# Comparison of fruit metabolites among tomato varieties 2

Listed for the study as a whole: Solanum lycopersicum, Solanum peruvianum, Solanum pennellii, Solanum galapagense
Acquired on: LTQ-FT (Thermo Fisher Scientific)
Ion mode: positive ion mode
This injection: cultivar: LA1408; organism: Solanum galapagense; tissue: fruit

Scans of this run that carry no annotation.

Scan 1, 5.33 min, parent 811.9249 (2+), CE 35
mz;Relative intensity (%)
666.9022;7
680.1906;18
680.9540;37
723.2446;15
737.1642;100
737.9706;19
788.9656;22
793.7433;5
794.3513;6
802.5679;5
1066.3765;5
1165.5837;9
1166.5706;13
1223.5878;5

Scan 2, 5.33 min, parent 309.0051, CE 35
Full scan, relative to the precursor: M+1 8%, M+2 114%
mz;Relative intensity (%)
175.0799;5
176.0920;5
201.9080;12
202.9834;24
209.0887;9
210.0443;10
244.1728;13
245.0404;82
246.0478;14
265.9506;13
266.9599;37
280.0770;13
281.0278;100

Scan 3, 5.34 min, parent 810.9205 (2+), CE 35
mz;Relative intensity (%)
666.0417;20
679.8444;58
680.5301;43
722.6255;27
736.3066;100
736.9512;92
787.8397;18
788.4825;19
793.1458;10
1065.4279;15
1164.4565;29
1165.4863;21
1221.5692;15
1222.5795;8

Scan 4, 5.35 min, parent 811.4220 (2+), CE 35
mz;Relative intensity (%)
666.2830;17
680.2770;58
681.0115;20
723.0087;21
736.8176;100
737.5442;27
788.4405;20
789.1364;9
794.0345;8
1066.4814;9
1164.6514;12
1165.5520;21
1166.5247;7
1222.5120;8

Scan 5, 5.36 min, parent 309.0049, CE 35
mz;Relative intensity (%)
175.0108;6
176.0514;6
201.9776;13
202.9960;21
209.1297;8
210.1439;8
244.0630;10
245.0562;88
246.0562;15
265.9229;13
266.9928;40
280.0827;11
281.0601;100

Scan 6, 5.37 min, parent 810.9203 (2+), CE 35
mz;Relative intensity (%)
666.0632;15
679.8063;31
680.4525;22
722.5919;12
727.6750;5
736.5561;100
737.3990;9
788.0145;17
793.1702;5
994.2971;5
1065.3936;9
1164.4353;15
1165.5049;9
1221.4850;8

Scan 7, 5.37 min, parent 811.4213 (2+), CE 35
mz;Relative intensity (%)
666.2446;15
680.3821;61
722.9905;15
727.7430;5
736.7849;100
737.5259;38
788.5002;22
793.4845;8
995.5021;5
1066.4919;6
1164.6790;9
1165.5728;16
1166.5605;5
1222.5715;9

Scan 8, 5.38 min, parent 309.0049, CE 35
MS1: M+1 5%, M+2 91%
mz;Relative intensity (%)
175.0346;5
175.9951;6
201.9477;12
203.0517;21
209.1011;8
210.0958;9
244.1603;12
245.0912;92
246.0488;15
265.9006;11
267.0327;31
280.0020;10
281.0164;100

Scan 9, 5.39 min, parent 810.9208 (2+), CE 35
mz;Relative intensity (%)
665.9962;14
679.7891;31
680.4723;26
722.5645;15
736.5131;100
737.3778;7
787.8458;9
788.4852;8
792.9050;5
793.6514;6
1065.4189;8
1164.4830;18
1165.5061;9
1221.5394;8

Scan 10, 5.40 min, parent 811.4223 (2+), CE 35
mz;Relative intensity (%)
666.2399;14
680.2494;53
681.0059;15
722.9152;15
728.5245;5
736.7809;100
737.4724;32
788.3615;21
788.9929;6
793.6300;11
1066.4534;7
1164.4663;7
1165.5118;19
1222.5742;9

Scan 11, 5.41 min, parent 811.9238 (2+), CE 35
mz;Relative intensity (%)
666.8071;14
680.1517;22
680.8994;41
723.2718;11
728.5677;6
736.6572;32
737.4459;100
788.8544;16
789.5616;7
794.1418;14
1067.4940;6
1165.4631;9
1166.5627;12
1223.5125;7

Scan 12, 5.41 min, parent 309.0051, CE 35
mz;Relative intensity (%)
175.0311;5
176.0798;6
181.1938;4
202.0054;12
203.0596;22
209.0659;7
210.1504;11
244.0027;9
245.0283;100
246.1136;15
265.9150;12
266.9541;36
280.0717;11
281.0059;100

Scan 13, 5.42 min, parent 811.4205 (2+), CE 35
mz;Relative intensity (%)
666.4965;12
680.3739;52
722.9532;11
736.9139;100
737.8946;4
788.4667;16
793.7036;8
1065.4303;4
1066.4801;5
1164.5050;6
1165.5416;15
1166.5166;4
1222.5159;6

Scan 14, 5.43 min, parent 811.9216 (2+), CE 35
mz;Relative intensity (%)
666.6982;11
680.1956;19
680.9681;40
723.2570;11
736.6247;28
737.4930;100
788.9428;21
794.1360;11
1066.5107;6
1164.4480;5
1165.5894;12
1166.5505;13
1222.5391;5
1223.5703;6

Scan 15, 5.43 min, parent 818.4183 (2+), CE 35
mz;Relative intensity (%)
665.8530;11
679.9697;45
722.5624;14
735.9627;9
736.5706;58
744.2084;9
777.9020;41
786.5868;100
800.8511;8
801.5165;11
1065.4980;16
1164.5627;39
1165.5997;14
1221.4585;11

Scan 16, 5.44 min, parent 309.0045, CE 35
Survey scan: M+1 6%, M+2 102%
mz;Relative intensity (%)
174.9850;5
176.0719;5
201.9843;10
203.0117;25
209.0278;8
210.1477;9
243.9903;10
245.0267;94
246.0879;17
265.9594;11
266.9606;36
280.0718;12
280.9907;100

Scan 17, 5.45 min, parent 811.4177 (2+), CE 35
mz;Relative intensity (%)
666.3489;15
680.4120;61
722.4875;5
723.1242;14
736.7587;100
737.4783;31
788.4980;21
793.6784;10
1065.5167;5
1066.4629;8
1164.4622;7
1165.5095;20
1166.5430;5
1222.5354;8

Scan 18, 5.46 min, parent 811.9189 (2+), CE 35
mz;Relative intensity (%)
666.9922;14
680.1815;24
680.9429;45
722.8674;8
723.5822;12
728.4803;7
736.7241;36
737.4759;100
788.8001;17
789.4829;6
794.1402;12
1165.4996;11
1166.5137;17
1223.4771;7

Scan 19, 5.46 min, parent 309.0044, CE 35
mz;Relative intensity (%)
175.0233;4
176.0344;5
181.0627;4
202.0244;12
202.9919;19
209.0988;8
210.1014;8
244.0252;11
245.0515;87
246.0681;13
265.9220;11
266.9270;33
279.9902;10
281.0242;100

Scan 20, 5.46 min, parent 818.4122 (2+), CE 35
mz;Relative intensity (%)
666.0721;15
680.1331;60
722.6224;17
736.5316;76
744.4751;16
777.7763;37
778.5065;21
786.6663;100
787.4597;14
801.1317;19
1065.4697;16
1164.4131;42
1165.5048;24
1221.4760;13

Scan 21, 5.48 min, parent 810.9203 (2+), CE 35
mz;Relative intensity (%)
666.0263;12
679.7737;28
680.4807;24
722.5554;10
736.6059;100
788.0547;14
793.0652;6
1065.4833;7
1164.4862;17
1165.5002;9
1221.4608;7

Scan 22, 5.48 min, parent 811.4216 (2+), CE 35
mz;Relative intensity (%)
666.2263;14
680.3708;61
722.8498;13
728.6533;5
736.7842;100
737.4464;34
788.6057;28
794.0729;12
1065.3792;6
1066.3982;7
1164.4897;9
1165.4889;20
1166.5154;8
1222.5427;8

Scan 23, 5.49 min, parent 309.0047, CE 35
mz;Relative intensity (%)
174.9566;5
176.0183;6
202.0307;11
202.9618;22
209.1526;9
210.1358;11
244.2800;17
245.1049;93
246.0887;15
265.9624;13
267.0184;30
280.1529;16
281.0660;100

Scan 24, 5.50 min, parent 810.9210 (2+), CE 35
mz;Relative intensity (%)
665.8721;11
680.0244;55
680.8665;7
722.6381;17
736.5693;100
737.3818;14
788.1054;24
793.1093;10
793.9018;7
1065.4840;11
1164.4584;19
1165.4709;10
1221.5388;6
1222.5957;5

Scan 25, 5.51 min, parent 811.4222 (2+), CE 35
mz;Relative intensity (%)
666.1794;10
680.2520;62
681.0536;13
722.8227;14
727.9622;6
736.4042;35
737.0534;100
788.3145;19
789.1175;8
793.7206;13
1066.4980;7
1164.4785;10
1165.4539;21
1166.5212;7

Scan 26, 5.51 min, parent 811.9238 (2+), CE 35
mz;Relative intensity (%)
666.6725;17
680.1797;22
680.9323;52
723.5345;14
728.6292;8
736.7807;42
737.5328;100
789.0342;26
794.1436;12
1066.4879;6
1067.5803;7
1164.5322;7
1165.5494;15
1166.5359;16

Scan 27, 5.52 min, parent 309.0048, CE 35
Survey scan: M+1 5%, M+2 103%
mz;Relative intensity (%)
175.0050;4
176.0289;5
201.9208;11
203.0441;24
209.1098;8
210.1574;9
244.1759;13
245.0626;87
246.1429;14
265.9127;10
266.9059;27
279.9966;11
281.0571;100

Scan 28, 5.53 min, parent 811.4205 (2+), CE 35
mz;Relative intensity (%)
666.2402;13
666.9767;5
680.3425;54
681.3351;6
723.0785;13
736.8375;100
737.4467;32
788.4885;26
793.6513;8
1066.4519;9
1164.6926;9
1165.5176;17
1166.5240;6
1222.4380;8

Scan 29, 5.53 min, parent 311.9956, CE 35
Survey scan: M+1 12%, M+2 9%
mz;Relative intensity (%)
203.9698;18
206.0116;9
211.1025;4
246.0374;63
247.1523;8
248.1368;33
269.9162;54
284.0232;100

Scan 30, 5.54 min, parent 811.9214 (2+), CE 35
mz;Relative intensity (%)
666.1077;5
666.9633;10
680.1031;16
680.9031;36
723.4882;13
737.1276;100
738.0037;16
788.9364;18
794.1514;12
1066.4742;5
1165.5295;11
1166.4587;12
1222.6296;5
1223.5796;5
